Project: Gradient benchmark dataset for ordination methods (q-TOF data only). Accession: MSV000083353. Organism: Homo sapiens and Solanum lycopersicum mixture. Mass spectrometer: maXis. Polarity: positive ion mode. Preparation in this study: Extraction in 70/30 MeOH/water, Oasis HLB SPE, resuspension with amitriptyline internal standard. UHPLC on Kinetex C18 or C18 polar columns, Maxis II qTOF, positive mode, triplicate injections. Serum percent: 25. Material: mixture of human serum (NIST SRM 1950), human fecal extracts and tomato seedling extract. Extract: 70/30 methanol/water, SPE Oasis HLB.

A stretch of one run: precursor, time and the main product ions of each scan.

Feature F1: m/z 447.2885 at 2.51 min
STRONG [above 40% of base peak]:
133.085 89.060
MEDIUM [10-40%]:
430.332 177.112 102.070
WEAK [below 10%]:
283.174 251.080 131.072 115.051 87.041

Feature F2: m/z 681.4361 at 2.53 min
STRONG [above 40% of base peak]:
221.080 177.112 133.086
MEDIUM [10-40%]:
283.176 222.086 221.140 207.063 89.060
WEAK [below 10%]:
188.102 147.043

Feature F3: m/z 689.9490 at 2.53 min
STRONG [above 40% of base peak]:
177.113 133.086
MEDIUM [10-40%]:
221.140 166.090 155.099 102.066 89.059
WEAK [below 10%]:
188.105 146.094 144.076

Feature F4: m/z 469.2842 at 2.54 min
STRONG [above 40% of base peak]:
177.112 133.085
MEDIUM [10-40%]:
437.238 393.211 349.186 305.160 221.138 102.067 89.059
WEAK [below 10%]:
134.090

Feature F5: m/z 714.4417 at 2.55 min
STRONG [above 40% of base peak]:
251.092
MEDIUM [10-40%]:
711.395 252.095 207.066 177.113 144.077 133.086
WEAK [below 10%]:
712.394 711.894 188.103

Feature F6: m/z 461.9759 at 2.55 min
STRONG [above 40% of base peak]:
177.112 133.086
MEDIUM [10-40%]:
131.070 102.066 89.060
WEAK [below 10%]:
239.153 221.136 146.091 113.060 87.043

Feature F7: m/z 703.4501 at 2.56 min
STRONG [above 40% of base peak]:
177.112 133.086
MEDIUM [10-40%]:
283.172 221.139 188.105 89.059
WEAK [below 10%]:
243.122 199.095 178.114 166.091

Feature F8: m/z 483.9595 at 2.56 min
STRONG [above 40% of base peak]:
177.112 133.086
MEDIUM [10-40%]:
481.262 437.238 393.211 349.184 221.138 146.096 102.067 89.059

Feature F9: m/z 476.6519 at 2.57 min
STRONG [above 40% of base peak]:
133.085 89.059
MEDIUM [10-40%]:
239.149 177.113
WEAK [below 10%]:
221.137 159.102 134.091 131.071 102.068 87.042

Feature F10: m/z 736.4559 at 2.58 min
STRONG [above 40% of base peak]:
733.403 177.113 144.077 133.086
MEDIUM [10-40%]:
734.412 733.910 221.138 188.105 166.091 102.066

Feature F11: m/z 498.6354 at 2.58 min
STRONG [above 40% of base peak]:
496.934 496.601 177.112 133.086
MEDIUM [10-40%]:
481.262 437.236 393.211 349.183 251.080 144.077

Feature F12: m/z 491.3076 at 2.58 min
STRONG [above 40% of base peak]:
177.112 133.086
MEDIUM [10-40%]:
221.138 102.067 89.059
WEAK [below 10%]:
474.355 174.073 144.078 134.089 87.043
